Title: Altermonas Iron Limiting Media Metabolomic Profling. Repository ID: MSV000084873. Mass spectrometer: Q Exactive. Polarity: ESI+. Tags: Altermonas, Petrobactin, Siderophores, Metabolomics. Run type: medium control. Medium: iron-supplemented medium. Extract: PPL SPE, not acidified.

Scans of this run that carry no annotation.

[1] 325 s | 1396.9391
466.3165	28
448.3059	26
430.2953	49
412.2847	100
337.2526	40
319.2421	20
227.1786	3
227.1431	6
213.1637	5
209.1327	9
199.1482	3
159.1168	3
158.0814	5
76.0400	5

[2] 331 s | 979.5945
514.2859	10
496.2734	26
478.2629	21
466.3167	7
460.2521	8
448.3052	14
430.2957	46
412.2848	100
353.2474	10
337.2527	41
335.2373	17
319.2420	22
227.1434	11
209.1325	12

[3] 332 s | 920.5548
514.2855	30
496.2729	100
478.2623	75
460.2515	41
353.2475	29
335.2369	87
317.2264	28
307.2418	10
253.1588	15
235.1482	11
227.1430	16
209.1324	8
208.0637	6
126.0221	16

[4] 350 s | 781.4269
538.2804	98
520.2706	52
502.2600	50
484.2494	50
413.2666	58
395.2561	50
377.2458	6
359.2347	8
337.2530	6
319.2429	3
148.0040	100

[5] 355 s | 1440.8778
499.2927	9
498.2879	14
481.2805	11
480.2792	26
463.2705	49
462.2676	100
338.2558	17
337.2528	41
320.2451	8
319.2422	24
227.1431	10
209.1323	12
208.0634	8
126.0224	20

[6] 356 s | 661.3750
597.3207	6
377.2141	3
359.2036	4
329.1931	3
315.1775	9
301.1617	5
283.1512	44
253.1407	13
239.1250	60
237.1095	6
209.1145	10
207.0989	78
177.0883	100
163.0727	90

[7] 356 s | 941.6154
533.3266	4
516.2994	25
498.2886	35
480.2781	36
462.2674	100
337.2526	35
319.2422	15
227.1790	3
227.1431	6
213.1644	3
209.1328	6
208.0639	5
199.1481	2
126.0222	11

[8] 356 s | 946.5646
538.2812	100
520.2711	32
502.2597	31
484.2495	34
462.2641	6
431.2578	3
413.2667	40
395.2560	32
377.2449	3
359.2367	5
337.2521	6
285.1814	4
271.1651	4
148.0040	50

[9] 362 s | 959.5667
444.2705	83
400.2454	4
313.1754	6
299.1966	39
285.1810	100
267.1701	4
255.1712	3
253.1907	5
241.1550	7
239.1754	12
169.1337	4
158.1179	5
140.1069	4
86.0970	4

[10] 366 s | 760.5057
450.3179	4
450.2203	5
432.3113	12
414.3005	100
339.2682	18
321.2577	12
245.1868	4
237.1120	6
215.1796	6
211.1479	4
209.1173	5
158.0815	4
135.1173	4
76.0400	6

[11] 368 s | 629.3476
301.1620	7
283.1514	52
269.1358	2
253.1407	5
207.0990	79
177.0884	100

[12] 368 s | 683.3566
683.3563	22
369.1858	22
337.1595	100

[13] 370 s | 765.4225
475.2264	3
377.2150	3
359.2032	3
329.1933	10
301.1619	6
283.1514	44
269.1364	3
267.1202	4
253.1407	14
237.1098	4
223.1302	5
207.0990	77
193.1200	4
177.0884	100

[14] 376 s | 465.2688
419.2662	26
320.1971	100
306.1814	50
283.1518	5
274.1915	36
260.1759	22
207.0982	15
206.1290	4
189.1024	25
177.0885	25
175.0868	13
163.1231	8
163.0728	12
147.0554	15

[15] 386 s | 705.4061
377.2149	4
359.2042	3
329.1926	2
301.1613	8
283.1513	50
269.1349	3
260.1243	4
253.1404	4
207.0990	81
177.0884	100
171.0769	2

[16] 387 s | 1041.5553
1041.5447	22
727.3766	7
369.1859	7
337.1591	42
283.1507	11
207.0990	44
198.8074	4
177.0884	100

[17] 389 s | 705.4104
377.2149	3
359.2037	3
347.1823	2
329.1923	3
301.1618	9
283.1514	51
269.1352	2
260.1245	4
253.1410	5
207.0990	78
177.0884	100
171.0761	4
86.0605	3

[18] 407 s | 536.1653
503.1075	4
415.0367	12
359.0285	8
344.9765	16
299.0618	100
283.0306	5
281.0508	11
239.0950	8
225.0429	5
223.0636	3
221.0846	2
167.0555	28
149.0450	13
91.0579	9

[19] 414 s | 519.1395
415.0368	9
359.0286	8
344.9767	20
299.0619	100
283.0306	12
281.0509	11
266.9991	3
239.0951	8
225.0429	7
223.0638	3
221.0844	3
167.0555	34
149.0450	17
91.0579	15

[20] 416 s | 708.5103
663.4542	55
663.3536	4
629.6242	4
607.8875	3
607.3929	61
592.2958	4
551.3277	47
495.2655	100
439.2040	44
383.1414	29
327.0763	12
154.9052	3
86.0970	3
79.8900	3

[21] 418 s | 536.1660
503.1074	5
415.0368	12
359.0285	9
344.9765	16
299.0617	100
283.0304	6
281.0509	13
239.0949	8
225.0430	5
223.0638	4
221.0843	3
167.0555	25
149.0449	17
91.0579	7

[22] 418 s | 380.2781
250.1782	13
238.1413	17
222.1466	90
208.1310	16
193.1441	35
192.1362	8
178.1201	20
164.1048	24
150.0890	23
136.0735	20
122.0581	9
108.0424	13
94.0269	69
81.0192	100

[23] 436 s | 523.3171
491.3297	3
463.3033	100
403.2823	17
381.3006	15
365.2663	28
305.2454	4
267.1202	4
265.2516	3
211.0944	9
192.9718	2
181.0479	4
159.0656	5
95.0860	7
83.0860	3

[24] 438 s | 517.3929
517.3926	100
257.0338	20
255.0527	20
247.0119	22
241.0384	11
239.0582	11
232.9961	16
230.9807	15
229.0016	98
225.0432	10
214.9861	51
213.0067	25
198.9907	7
197.0118	15

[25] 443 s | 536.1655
518.3948	4
503.1076	6
415.0371	12
359.0290	7
344.9769	16
299.0619	100
283.0299	7
281.0511	12
239.0954	8
225.0428	5
223.0637	4
167.0556	27
149.0450	13
91.0579	9

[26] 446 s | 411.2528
411.2496	100
307.8653	10
307.8361	11
307.8062	6
301.1415	33
299.1252	8
275.1329	31
213.1240	31
189.0161	10
112.8864	5

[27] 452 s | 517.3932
517.3928	73
275.0439	6
257.0327	20
255.0534	12
247.0119	25
239.0590	13
232.9963	15
230.9801	10
229.0017	100
225.0425	9
214.9858	54
213.0068	30
198.9913	10
197.0120	13

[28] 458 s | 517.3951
517.3924	78
257.0327	24
255.0532	16
248.9913	12
247.0119	19
239.0581	9
232.9965	13
230.9804	12
229.0017	100
225.0431	8
214.9860	45
213.0075	27
198.9909	10
197.0119	14

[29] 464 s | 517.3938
517.3936	79
257.0327	27
255.0534	16
248.9914	9
247.0123	18
239.0581	9
232.9961	15
230.9806	13
229.0016	100
225.0432	10
214.9857	43
213.0065	20
198.9912	8
197.0116	13

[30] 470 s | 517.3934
517.3925	70
307.8390	10
307.8098	9
257.0338	21
255.0535	14
247.0112	17
241.0372	8
239.0591	13
232.9960	15
229.0016	100
214.9857	41
213.0076	23
198.9912	12
197.0116	13

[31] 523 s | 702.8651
430.9160	7
362.9263	20
307.9326	3
307.9021	3
294.9395	4
226.9516	100
158.9641	52
90.9772	37
